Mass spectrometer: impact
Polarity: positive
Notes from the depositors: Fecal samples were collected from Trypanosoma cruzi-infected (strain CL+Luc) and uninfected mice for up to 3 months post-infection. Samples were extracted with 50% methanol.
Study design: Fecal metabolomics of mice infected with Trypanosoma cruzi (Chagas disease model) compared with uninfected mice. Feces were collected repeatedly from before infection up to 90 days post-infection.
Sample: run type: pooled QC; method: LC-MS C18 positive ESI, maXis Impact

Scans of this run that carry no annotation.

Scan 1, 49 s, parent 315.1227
# m/z	相対強度
105.0339	26.5
149.0601	100.0
150.0647	11.8
182.0623	6.0
196.0791	6.1
210.0568	13.5
228.0632	4.6
270.0771	4.2
298.0706	9.6

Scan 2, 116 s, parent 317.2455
# m/z	相対強度
105.0336	31.4
149.0608	100.0
150.0651	13.7
151.0682	4.5

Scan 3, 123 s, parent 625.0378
# m/z	相対強度
475.9940	2.1
477.9896	4.1
540.0062	10.7
558.0171	3.6
622.0294	100.0
623.0323	17.2

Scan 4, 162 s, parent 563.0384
# m/z	相対強度
108.0454	2.1
156.0119	19.9
271.0320	11.9
279.0927	4.8
293.0146	100.0
294.0169	11.8
295.0109	9.4
311.0252	6.4
326.9930	2.8
345.0021	10.3
363.0122	12.9

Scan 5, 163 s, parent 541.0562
# m/z	相対強度
92.0492	4.8
108.0457	7.6
155.9707	2.3
156.0118	100.0
157.0150	7.8
158.0085	2.6
177.9740	2.3
271.0321	84.1
272.0353	10.8
273.0302	8.8

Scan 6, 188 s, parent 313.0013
# m/z	相対強度
84.9622	7.2
105.0345	39.7
120.0433	8.6
136.0367	8.3
148.0502	6.9
149.0605	100.0
150.0652	10.4
210.0537	6.2
238.0873	7.1
282.0819	5.1
298.0692	6.2
298.1093	7.4

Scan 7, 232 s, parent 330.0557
# m/z	相対強度
92.0503	27.0
108.0451	55.2
110.0600	10.5
127.0512	15.2
140.0161	11.8
154.0618	16.5
156.0124	51.2
156.0775	100.0
157.0795	11.0
170.0544	9.5
212.0345	13.5
214.0843	14.5
218.0242	9.1
230.0453	27.6
238.0634	7.3
245.1018	15.5
248.0538	12.0
250.0038	9.4
306.0649	10.2
311.0808	51.1
312.0858	10.6
324.0762	8.1

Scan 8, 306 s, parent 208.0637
# m/z	相対強度
70.9825	14.0
84.9596	10.1
184.1130	100.0
185.1189	15.2

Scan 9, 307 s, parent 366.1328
# m/z	相対強度
323.1049	13.0
366.1323	100.0

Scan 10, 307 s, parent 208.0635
# m/z	相対強度
184.1128	100.0
196.5526	17.3

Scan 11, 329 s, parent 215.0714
# m/z	相対強度
84.9962	2.8
103.0074	10.2
121.0186	6.9
128.0644	2.4
135.0078	2.3
154.0645	3.1
156.0824	6.4
168.0829	3.7
182.0947	2.5
184.1133	98.3
185.1143	4.7
196.0955	2.9
196.1136	5.0
212.1079	100.0
213.1103	12.3

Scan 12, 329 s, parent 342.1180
# m/z	相対強度
105.0325	2.8
163.0761	3.0
184.1135	4.9
212.1087	11.7
213.1166	2.8
268.0973	100.0
269.1020	17.8
270.1038	3.1
286.1086	8.3
298.0755	5.8
305.0874	2.5
314.0531	3.5
314.0867	16.9
315.0959	3.1
316.0872	18.7
317.0916	3.7
319.0972	3.1
328.1013	18.2
333.1139	6.5
334.0973	27.1
335.1026	4.4
342.1191	13.8

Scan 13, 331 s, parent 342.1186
# m/z	相対強度
184.1131	5.2
212.1081	8.9
268.0975	100.0
269.1007	18.6
286.1077	9.1
287.1111	2.1
298.0751	7.1
305.0798	2.8
314.0877	10.3
316.0873	15.5
319.0987	3.6
326.0480	2.1
328.1027	14.8
332.0591	2.4
333.1118	3.4
334.0961	22.4
335.1016	4.4
342.1194	11.5

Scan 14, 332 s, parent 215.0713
# m/z	相対強度
56.9685	2.5
84.9973	2.9
103.0072	6.9
121.0176	6.6
128.0641	5.4
129.0688	2.8
139.0277	4.8
147.0706	4.2
156.0823	4.8
157.0896	2.6
162.0917	32.1
172.1133	7.5
184.1126	92.3
185.1161	8.5
188.1081	9.9
189.1167	8.2
190.0864	24.0
190.1228	8.0
196.1147	7.7
200.1074	3.7
212.1079	100.0
213.1111	7.6

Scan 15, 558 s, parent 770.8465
# m/z	相対強度
158.9630	21.5
226.9165	5.3
226.9505	100.0
227.9552	6.0
252.8744	7.2
265.9638	7.6
294.9380	9.6
362.9214	28.2
430.9138	16.4

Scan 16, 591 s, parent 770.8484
# m/z	相対強度
90.9761	6.9
129.9868	2.8
158.9648	13.7
216.9226	3.5
226.9525	100.0
227.9585	3.7
228.9578	2.7
265.9641	10.1
294.9385	3.1
362.9287	16.1
430.9156	7.7

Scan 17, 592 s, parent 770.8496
# m/z	相対強度
90.9768	11.1
129.9878	2.7
158.9647	20.1
216.9227	4.9
226.9521	100.0
227.9588	2.6
252.8776	3.3
265.9631	6.4
294.9397	9.5
320.8639	4.5
359.8721	2.9
362.9265	20.4
427.8606	2.7
430.9185	19.6

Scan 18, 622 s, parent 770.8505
# m/z	相対強度
90.9772	5.4
158.9630	21.0
216.9229	3.5
226.9522	100.0
227.9556	3.2
265.9630	12.8
294.9391	7.5
362.9263	20.0
430.9135	9.9

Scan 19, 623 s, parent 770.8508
# m/z	相対強度
90.9776	9.6
158.9644	19.6
197.9745	2.9
216.9194	3.6
226.9516	100.0
227.9525	2.9
228.9565	2.3
243.9445	2.4
265.9636	9.1
294.9393	8.7
362.9273	26.0
430.9152	12.0
431.9266	2.5

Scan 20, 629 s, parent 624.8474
# m/z	相対強度
158.9651	3.7
216.9232	5.0
226.9533	6.6
455.9872	2.5
475.9936	3.0
477.9911	3.3
540.0071	10.9
558.0170	4.0
622.0293	100.0
623.0322	16.6

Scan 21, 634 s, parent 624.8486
# m/z	相対強度
158.9644	3.9
216.9238	3.7
226.9517	5.8
393.9700	2.1
413.9767	2.0
475.9942	2.0
477.9908	3.3
540.0053	11.5
558.0152	4.3
622.0287	100.0
623.0312	18.0

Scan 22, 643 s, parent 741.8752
# m/z	相対強度
90.9767	11.1
129.9870	14.3
158.9633	23.7
197.9770	8.4
216.9203	14.4
226.9516	81.0
265.9624	100.0
266.9659	6.7
294.9406	7.1
362.9264	7.9
401.9344	16.4
738.8376	7.2
739.1432	5.2

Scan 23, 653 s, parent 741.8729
# m/z	相対強度
90.9778	7.4
129.9879	19.1
158.9645	20.5
197.9749	10.0
200.9541	9.3
216.9203	5.0
226.9191	4.8
226.9523	94.2
265.9626	100.0
266.9623	8.6
333.9467	5.2
362.9297	13.5
401.9360	18.5
430.9150	13.4
739.1706	8.8

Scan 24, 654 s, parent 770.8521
# m/z	相対強度
90.9756	2.4
158.9651	18.9
226.9526	100.0
227.9559	3.3
265.9596	6.6
294.9384	6.0
362.9263	23.7
363.9283	2.4
430.9146	9.7
498.9022	2.5

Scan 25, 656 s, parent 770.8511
# m/z	相対強度
90.9768	4.2
129.9884	2.8
158.9650	17.6
226.9521	100.0
227.9553	3.8
265.9636	12.0
294.9427	10.3
362.9271	25.0
363.9312	2.4
430.9137	12.0

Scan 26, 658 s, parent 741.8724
# m/z	相対強度
90.9769	5.8
129.9881	16.2
158.9655	23.5
197.9753	12.1
198.9606	5.6
200.9516	12.6
226.9532	90.8
227.9554	5.3
265.9635	100.0
266.9642	5.9
267.9732	4.8
294.9421	5.7
333.9542	6.1
336.9282	5.6
362.9265	10.8
401.9366	6.5
402.9396	3.8
430.9118	7.6
469.9240	5.3
732.6943	4.7
738.4688	4.3
738.6570	4.1

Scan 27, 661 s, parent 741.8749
# m/z	相対強度
90.9774	16.3
129.9871	17.7
158.9644	20.0
197.9770	8.2
200.9501	9.1
216.9249	4.1
226.9523	100.0
227.9531	4.1
265.9624	82.8
333.9483	5.0
362.9320	12.4
401.9386	12.0

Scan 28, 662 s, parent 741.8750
# m/z	相対強度
90.9781	18.4
129.9883	24.2
135.0074	5.3
158.9659	17.2
197.9748	12.4
200.9533	4.8
226.9512	100.0
265.9615	86.1
294.9321	8.6
333.9485	4.4
362.9303	9.7
401.9329	13.3
404.9194	5.3
430.9139	9.5
469.9266	5.5
732.9016	5.9
739.1663	6.3

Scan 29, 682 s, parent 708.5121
# m/z	相対強度
90.9766	6.9
129.9884	15.3
158.9645	24.7
197.9739	13.5
216.9221	12.4
226.9531	49.0
228.9585	6.4
265.9630	39.9
266.9661	7.1
304.9768	8.5
439.2073	11.8
440.2032	6.4
495.2651	60.0
496.2686	29.8
551.3311	88.9
552.3312	37.1
553.3381	8.1
607.3906	97.0
608.3936	40.3
663.4514	100.0
664.4544	45.6
665.4611	9.1

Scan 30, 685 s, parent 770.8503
# m/z	相対強度
90.9780	5.5
129.9884	2.6
158.9654	15.0
226.9518	100.0
227.9576	5.2
265.9631	5.6
294.9375	9.4
362.9271	29.2
430.9140	12.8
498.9012	3.1

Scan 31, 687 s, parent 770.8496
# m/z	相対強度
90.9769	4.3
129.9886	2.7
158.9649	18.5
226.9521	100.0
227.9553	2.0
265.9631	7.8
294.9382	7.6
362.9260	21.9
363.9332	2.6
430.9162	15.6
498.8999	2.2

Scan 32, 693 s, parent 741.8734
# m/z	相対強度
90.9766	5.4
129.9870	29.6
158.9653	26.2
197.9751	10.5
200.9532	8.1
226.9521	100.0
265.9625	95.6
266.9666	9.7
267.9666	4.5
336.9256	5.0
362.9294	8.6
401.9368	15.7
402.9432	3.6
430.9213	6.1
469.9201	6.0

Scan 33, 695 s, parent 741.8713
# m/z	相対強度
90.9767	12.4
129.9884	22.4
158.9659	23.2
197.9753	6.6
200.9564	5.3
226.9520	76.6
227.9515	3.3
265.9286	3.8
265.9631	100.0
266.9645	6.1
294.9424	5.2
304.9709	3.6
362.9322	7.6
401.9363	8.1
430.9047	4.4
469.9255	6.0
537.9213	3.2
738.8122	3.1
739.0015	3.2

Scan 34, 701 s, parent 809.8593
# m/z	相対強度
90.9782	6.0
129.9886	7.4
158.9646	16.1
197.9756	5.2
200.9518	4.1
226.9518	79.5
227.9548	4.0
265.8929	3.1
265.9619	100.0
266.9671	5.8
294.9427	6.5
304.9708	3.6
333.9492	5.1
362.9250	17.1
401.9372	20.0
430.9144	11.3
469.9251	11.2
498.9006	4.9
537.9080	4.0

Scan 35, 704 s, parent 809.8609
# m/z	相対強度
90.9761	5.4
129.9875	17.9
158.9642	22.2
197.9760	7.0
226.9524	100.0
227.9537	7.4
243.9420	5.4
265.9638	99.4
266.9653	6.1
294.9378	4.5
333.9491	6.1
362.9265	22.3
363.9370	3.7
401.9367	18.4
430.9115	11.3
469.9242	18.9
498.9029	4.4
537.9113	7.9
780.1352	3.4
796.9454	4.1
799.5227	3.4
806.1534	3.9

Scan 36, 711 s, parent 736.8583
# m/z	相対強度
90.9770	11.8
129.9886	10.5
140.0530	2.5
158.9641	30.4
197.9777	5.6
218.9228	2.4
226.9516	100.0
227.9559	4.1
265.9622	26.3
294.9430	4.7
362.9244	16.3
401.9418	2.8
430.9133	8.1
498.9015	4.3

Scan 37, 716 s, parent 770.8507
# m/z	相対強度
90.9772	4.8
158.9648	18.6
226.9523	100.0
227.9564	4.6
265.9650	5.3
294.9386	5.4
362.9267	22.7
430.9136	15.9

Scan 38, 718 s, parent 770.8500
# m/z	相対強度
90.9768	5.8
158.9651	18.8
226.9528	100.0
265.9624	6.8
294.9411	9.8
362.9274	26.2
430.9155	16.7
498.9029	3.1

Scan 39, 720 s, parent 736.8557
# m/z	相対強度
90.9778	11.9
129.9862	8.4
158.9645	23.3
197.9760	5.0
226.9523	100.0
265.9635	26.9
294.9352	5.6
362.9270	12.4
401.9402	3.8
430.9093	10.0
498.9022	3.5

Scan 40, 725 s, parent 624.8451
# m/z	相対強度
158.9650	2.8
216.9226	3.9
226.9519	8.2
393.9713	2.4
413.9804	2.4
455.9880	2.2
475.9884	2.3
477.9883	3.5
540.0056	10.9
558.0168	4.3
622.0281	100.0
623.0338	16.7
